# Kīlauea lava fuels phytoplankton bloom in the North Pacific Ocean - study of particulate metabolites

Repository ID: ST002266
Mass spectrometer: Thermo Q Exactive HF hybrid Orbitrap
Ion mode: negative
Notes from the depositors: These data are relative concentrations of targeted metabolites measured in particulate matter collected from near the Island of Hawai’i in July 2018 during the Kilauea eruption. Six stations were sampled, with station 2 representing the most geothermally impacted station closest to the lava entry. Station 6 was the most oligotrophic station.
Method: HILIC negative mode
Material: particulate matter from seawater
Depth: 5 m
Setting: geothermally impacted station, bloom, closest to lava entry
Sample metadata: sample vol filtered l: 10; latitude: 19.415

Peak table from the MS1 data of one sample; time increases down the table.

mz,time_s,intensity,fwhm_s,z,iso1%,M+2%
448.8329,544,1.3e5,9,-,-,-
357.8592,544,1.1e5,11,-,-,-
369.6473,544,9.0e4,8,-,-,-
573.2255,544,6.9e4,7,-,-,-
117.0183,544,6.8e4,9,-,-,-
60.9475,545,2.0e5,21,-,-,-
61.0271,545,2.0e5,46,-,-,-
366.6478,545,1.6e5,20,-,-,-
382.6229,545,1.5e5,12,-,-,-
364.6489,545,1.5e5,24,-,-,-
239.1404,545,1.0e5,6,-,-,-
205.9005,545,9.6e4,20,-,-,-
92.0494,545,9.4e4,19,-,-,-
78.9657,545,8.4e4,32,-,-,-
216.8978,545,8.4e4,14,-,-,-
276.7186,546,3.5e5,34,-,-,-
255.8819,546,2.7e5,30,-,-,-
256.8793,546,2.3e5,28,-,-,-
284.7336,546,1.0e5,14,-,-,-
61.0359,547,1.7e5,20,-,-,-
286.7313,547,1.0e5,19,-,-,-
61.0050,547,9.9e4,11,-,-,-
114.0550,547,9.5e4,9,-,-,-
220.8940,547,9.3e4,14,-,-,-
223.8937,548,3.0e5,38,-,-,-
218.8960,548,1.9e5,22,-,-,-
121.0990,548,1.3e5,13,-,-,-
393.9132,548,1.1e5,21,-,-,-
367.6483,548,1.1e5,15,-,-,-
362.6511,548,1.1e5,5,-,-,-
154.0865,548,8.4e4,8,-,-,-
300.7858,548,7.8e4,6,-,-,-
219.8977,549,2.9e5,38,-,-,-
60.9566,549,2.0e5,23,-,-,-
380.6249,549,1.1e5,21,-,-,-
384.7109,549,9.6e4,7,-,-,-
60.8695,550,3.5e5,24,-,-,-
151.0254,551,1.5e5,9,-,-,-
152.0346,551,1.3e5,19,-,-,-
302.7863,551,7.8e4,10,-,-,-
282.0848,552,2.5e5,10,-,-,-
214.0805,552,2.4e5,14,-,-,-
60.9742,552,9.8e4,35,-,-,-
311.6982,552,9.6e4,13,-,-,-
200.8225,552,9.6e4,12,-,-,-
61.1121,552,9.1e4,5,-,-,-
61.0170,553,3.6e5,15,-,-,-
60.9672,553,2.5e5,13,-,-,-
365.6499,553,9.3e4,10,-,-,-
391.9154,553,6.4e4,7,-,-,-
389.6692,554,1.2e5,11,-,-,-
60.8692,555,3.6e5,6,-,-,-
173.0814,555,7.0e4,7,-,-,-
258.7827,555,1.9e5,12,-,-,-
256.7845,555,1.4e5,11,-,-,-
304.6805,555,1.4e5,51,-,-,-
101.0233,555,8.9e4,13,-,-,-
250.1452,555,5.8e4,6,-,-,-
174.9062,556,4.7e4,7,-,-,-
260.7807,557,1.4e5,13,-,-,-
266.7415,557,1.1e5,19,-,-,-
171.1384,557,8.1e4,41,-,-,-
60.9785,558,1.2e5,15,-,-,-
228.0701,558,7.4e4,12,-,-,-
98.0236,558,7.4e4,7,-,-,-
199.1699,558,6.2e4,11,-,-,-
61.1145,559,3.4e5,4,-,-,-
333.8595,559,1.0e5,21,-,-,-
146.0450,559,9.0e4,6,-,-,-
121.0285,560,1.9e5,48,-,-,-
560.8762,560,1.7e5,9,-,-,-
72.9919,560,9.6e4,30,-,-,-
61.0094,560,8.8e4,6,-,-,-
233.1546,560,7.2e4,32,-,-,-
227.7768,561,1.2e5,10,-,-,-
156.9425,561,1.1e5,14,-,-,-
102.0550,561,8.9e4,21,-,-,-
190.9183,561,7.6e4,8,-,-,-
165.0187,562,3.0e5,38,-,-,-
148.9610,562,1.3e5,11,-,-,-
140.0708,562,5.2e4,10,-,-,-
261.7298,563,2.2e5,6,-,-,-
255.7359,563,1.5e5,6,-,-,-
212.8344,563,1.2e5,6,-,-,-
61.0027,564,2.7e5,12,-,-,-
61.0270,564,1.8e5,15,-,-,-
60.9571,564,1.3e5,5,-,-,-
214.8324,564,1.1e5,6,-,-,-
77.9685,564,1.1e5,23,-,-,-
239.1402,564,9.8e4,25,-,-,-
211.7862,565,1.8e5,11,-,-,-
140.9647,565,5.9e4,6,-,-,-
215.7812,566,2.7e5,6,-,-,-
214.0804,566,2.1e5,32,-,-,-
350.8677,566,1.5e5,9,-,-,-
150.9373,566,9.1e4,17,-,-,-
132.9833,566,7.6e4,5,-,-,-
96.9837,566,6.8e4,16,-,-,-
217.7788,566,6.7e4,6,-,-,-
414.1637,567,1.7e5,15,-,-,-
